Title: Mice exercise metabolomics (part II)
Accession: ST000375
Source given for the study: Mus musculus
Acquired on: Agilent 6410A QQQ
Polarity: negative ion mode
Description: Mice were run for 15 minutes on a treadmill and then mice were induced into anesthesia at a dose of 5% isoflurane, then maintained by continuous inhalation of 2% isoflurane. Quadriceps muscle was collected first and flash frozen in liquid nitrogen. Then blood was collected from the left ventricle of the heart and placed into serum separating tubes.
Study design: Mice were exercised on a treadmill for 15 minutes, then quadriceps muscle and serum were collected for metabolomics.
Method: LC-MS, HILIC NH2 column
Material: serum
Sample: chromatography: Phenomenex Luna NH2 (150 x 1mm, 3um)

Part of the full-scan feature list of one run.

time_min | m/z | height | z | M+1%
1.83 | 291.104 | 1.0e3 | - | -
1.83 | 172.837 | 1.0e3 | - | -
1.83 | 665.341 | 9.3e2 | - | -
1.83 | 164.841 | 9.1e2 | - | -
1.83 | 358.160 | 8.9e2 | - | -
1.83 | 219.848 | 8.8e2 | - | -
1.83 | 168.840 | 7.5e2 | - | -
1.85 | 515.284 | 2.2e3 | 1 | 38
1.85 | 141.020 | 1.8e3 | - | -
1.85 | 234.927 | 1.4e3 | - | -
1.85 | 172.833 | 1.2e3 | - | -
1.85 | 194.909 | 1.2e3 | - | -
1.85 | 460.237 | 1.1e3 | - | -
1.85 | 377.091 | 1.1e3 | - | -
1.85 | 275.058 | 1.1e3 | - | -
1.85 | 367.070 | 8.5e2 | - | -
1.85 | 490.275 | 8.2e2 | - | -
1.85 | 174.833 | 8.2e2 | - | -
1.85 | 280.990 | 8.0e2 | - | -
1.85 | 424.104 | 7.9e2 | - | -
1.85 | 292.893 | 7.7e2 | - | -
1.85 | 270.941 | 7.7e2 | - | -
1.87 | 635.362 | 2.0e3 | 1 | 43
1.87 | 195.036 | 1.9e3 | - | -
1.87 | 794.953 | 1.7e3 | - | -
1.87 | 461.281 | 1.3e3 | - | -
1.87 | 844.950 | 1.1e3 | - | -
1.87 | 233.930 | 1.0e3 | - | -
1.87 | 173.961 | 9.6e2 | - | -
1.87 | 416.269 | 8.9e2 | - | -
1.87 | 401.201 | 8.5e2 | - | -
1.87 | 691.360 | 7.6e2 | - | -
1.88 | 744.956 | 1.5e3 | - | -
1.88 | 585.341 | 1.4e3 | - | -
1.88 | 574.499 | 1.2e3 | - | -
1.88 | 471.257 | 1.1e3 | - | -
1.88 | 630.560 | 1.1e3 | - | -
1.88 | 694.960 | 8.7e2 | - | -
1.88 | 252.981 | 7.7e2 | - | -
1.88 | 330.981 | 7.6e2 | - | -
1.88 | 209.066 | 7.5e2 | - | -
1.90 | 250.984 | 1.4e3 | - | -
1.90 | 595.544 | 1.4e3 | - | -
1.90 | 581.369 | 9.4e2 | 1 | 46
1.90 | 416.272 | 9.4e2 | - | -
1.90 | 364.892 | 7.5e2 | - | -
1.92 | 505.274 | 1.1e3 | - | -
1.92 | 449.291 | 9.5e2 | - | -
1.93 | 501.268 | 1.9e3 | - | -
1.93 | 513.299 | 1.8e3 | 1 | 40
1.93 | 433.299 | 1.7e3 | - | -
1.93 | 174.956 | 1.2e3 | - | -
1.93 | 499.281 | 9.4e2 | - | -
1.95 | 365.246 | 1.6e3 | - | -
1.95 | 444.241 | 1.4e3 | - | -
1.95 | 136.936 | 1.1e3 | - | -
1.95 | 419.211 | 8.4e2 | - | -
1.95 | 491.262 | 8.0e2 | - | -
1.97 | 372.304 | 2.2e3 | - | -
1.97 | 489.281 | 2.0e3 | - | -
1.97 | 623.320 | 1.2e3 | - | -
1.98 | 201.803 | 7.5e2 | - | -
2.00 | 585.344 | 1.7e3 | 1 | 43
2.00 | 651.606 | 1.0e3 | - | -
2.00 | 246.941 | 8.9e2 | - | -
2.00 | 703.569 | 8.8e2 | - | -
2.00 | 504.285 | 8.4e2 | - | -
2.00 | 224.950 | 8.2e2 | - | -
2.02 | 535.521 | 1.5e3 | 1 | 39
2.02 | 373.306 | 7.7e2 | - | -
2.03 | 623.574 | 2.2e3 | 1 | 40
2.03 | 338.340 | 1.5e3 | - | -
2.03 | 437.301 | 9.0e2 | - | -
2.05 | 222.953 | 1.4e3 | - | -
2.05 | 223.027 | 1.1e3 | - | -
2.05 | 297.049 | 7.6e2 | - | -
2.07 | 223.135 | 2.2e3 | - | -
2.07 | 284.268 | 1.9e3 | - | -
2.07 | 427.363 | 1.3e3 | - | -
2.07 | 186.975 | 1.3e3 | - | -
2.08 | 123.013 | 1.7e3 | - | -
2.08 | 591.583 | 1.2e3 | - | -
2.13 | 339.032 | 9.6e2 | - | -
2.15 | 164.836 | 9.1e2 | - | -
2.17 | 234.923 | 8.7e2 | - | -
2.20 | 418.076 | 8.0e2 | - | -
2.23 | 223.028 | 1.3e3 | 1 | 23
2.23 | 205.106 | 8.4e2 | - | -
2.25 | 585.339 | 8.0e2 | - | -
2.27 | 239.061 | 1.6e3 | - | -
2.28 | 165.041 | 1.5e3 | - | -
2.28 | 313.081 | 1.2e3 | - | -
2.30 | 199.170 | 1.4e3 | - | -
2.30 | 427.360 | 9.4e2 | - | -
2.32 | 998.016 | 1.1e3 | - | -
2.33 | 705.993 | 1.2e3 | - | -
2.33 | 158.126 | 9.6e2 | - | -
2.35 | 329.097 | 8.1e2 | - | -
2.38 | 390.820 | 1.0e3 | - | -
2.38 | 352.857 | 9.9e2 | - | -
2.38 | 92.928 | 9.8e2 | - | -
2.38 | 431.086 | 8.5e2 | - | -
2.40 | 227.201 | 1.6e3 | 1 | 20
2.40 | 855.979 | 1.3e3 | - | -
2.40 | 211.132 | 7.8e2 | - | -
2.42 | 129.092 | 1.4e3 | - | -
2.42 | 185.153 | 1.0e3 | - | -
2.42 | 983.996 | 1.0e3 | - | -
2.42 | 354.857 | 7.7e2 | - | -
2.42 | 827.990 | 7.7e2 | - | -
2.43 | 115.077 | 2.3e3 | - | -
2.43 | 1031.979 | 1.4e3 | - | -
2.43 | 388.822 | 1.3e3 | - | -
2.43 | 354.853 | 8.5e2 | - | -
2.45 | 727.995 | 1.8e3 | - | -
2.45 | 968.001 | 1.2e3 | - | -
2.45 | 390.825 | 1.1e3 | - | -
2.45 | 332.918 | 9.9e2 | - | -
2.47 | 121.030 | 1.6e3 | - | -
2.47 | 116.929 | 1.5e3 | - | -
2.47 | 135.894 | 1.1e3 | - | -
2.47 | 144.067 | 1.0e3 | - | -
2.47 | 389.289 | 9.5e2 | - | -
2.47 | 386.823 | 9.5e2 | - | -
2.47 | 273.157 | 8.7e2 | - | -
2.47 | 427.178 | 7.8e2 | - | -
2.48 | 236.178 | 1.8e3 | - | -
2.48 | 443.180 | 7.9e2 | - | -
2.48 | 291.183 | 7.9e2 | - | -
2.50 | 261.134 | 1.6e3 | - | -
2.52 | 234.005 | 1.5e3 | - | -
2.52 | 326.034 | 1.2e3 | - | -
2.52 | 209.067 | 1.1e3 | - | -
2.52 | 146.026 | 8.8e2 | - | -
2.52 | 412.983 | 8.6e2 | - | -
2.53 | 694.955 | 1.7e3 | - | -
2.53 | 190.014 | 1.2e3 | - | -
2.53 | 630.954 | 8.8e2 | - | -
2.55 | 790.536 | 1.4e3 | 1 | 47
2.57 | 194.906 | 2.0e3 | - | -
2.57 | 580.965 | 8.6e2 | - | -
2.58 | 644.959 | 2.0e3 | - | -
2.58 | 419.012 | 8.9e2 | - | -
2.58 | 329.921 | 8.1e2 | - | -
2.60 | 530.967 | 1.2e3 | - | -
2.62 | 594.961 | 1.7e3 | - | -
2.63 | 314.909 | 1.1e3 | - | -
2.63 | 480.970 | 9.0e2 | - | -
2.65 | 339.032 | 9.6e2 | - | -
2.65 | 331.918 | 7.8e2 | - | -
2.67 | 174.956 | 8.6e2 | - | -
2.68 | 544.965 | 1.4e3 | - | -
2.68 | 430.973 | 1.1e3 | - | -
2.70 | 332.916 | 1.3e3 | - | -
2.70 | 261.133 | 1.3e3 | - | -
2.70 | 444.978 | 1.2e3 | - | -
2.72 | 330.974 | 1.4e3 | - | -
2.72 | 257.926 | 1.1e3 | - | -
2.73 | 494.971 | 1.3e3 | - | -
2.73 | 325.020 | 1.1e3 | - | -
2.73 | 844.944 | 8.0e2 | - | -
2.73 | 115.042 | 8.0e2 | - | -
2.75 | 365.031 | 1.2e3 | - | -
2.75 | 430.977 | 1.1e3 | - | -
2.75 | 487.297 | 1.0e3 | - | -
2.75 | 305.086 | 8.0e2 | - | -
2.77 | 794.952 | 1.3e3 | 1 | 29
2.77 | 394.975 | 9.0e2 | - | -
2.77 | 329.098 | 7.7e2 | - | -
2.77 | 334.151 | 7.6e2 | - | -
2.78 | 339.035 | 1.5e3 | - | -
2.78 | 288.910 | 1.2e3 | - | -
2.78 | 336.898 | 1.1e3 | - | -
2.78 | 173.958 | 8.0e2 | - | -
2.80 | 194.908 | 1.5e3 | - | -
2.80 | 136.937 | 1.2e3 | - | -
2.80 | 744.950 | 1.0e3 | - | -
2.80 | 233.924 | 8.9e2 | - | -
2.80 | 250.040 | 7.6e2 | - | -
2.82 | 312.909 | 2.1e3 | 1 | 35
2.82 | 694.956 | 1.6e3 | - | -
2.82 | 380.977 | 1.0e3 | - | -
2.82 | 286.101 | 8.6e2 | - | -
2.83 | 744.956 | 1.1e3 | - | -
2.83 | 259.920 | 9.7e2 | - | -
2.85 | 705.995 | 9.1e2 | - | -
2.90 | 644.960 | 1.4e3 | - | -
2.93 | 288.912 | 1.6e3 | - | -
2.93 | 594.961 | 1.3e3 | - | -
2.93 | 329.927 | 7.6e2 | - | -
2.95 | 194.906 | 1.5e3 | - | -
2.95 | 180.991 | 1.2e3 | - | -
2.95 | 329.094 | 1.1e3 | - | -
2.95 | 284.271 | 9.2e2 | - | -
2.95 | 194.987 | 9.0e2 | - | -
2.97 | 329.923 | 7.9e2 | - | -
3.00 | 259.923 | 9.2e2 | - | -
3.02 | 325.024 | 1.5e3 | - | -
3.02 | 544.965 | 1.2e3 | - | -
3.02 | 473.282 | 1.1e3 | - | -
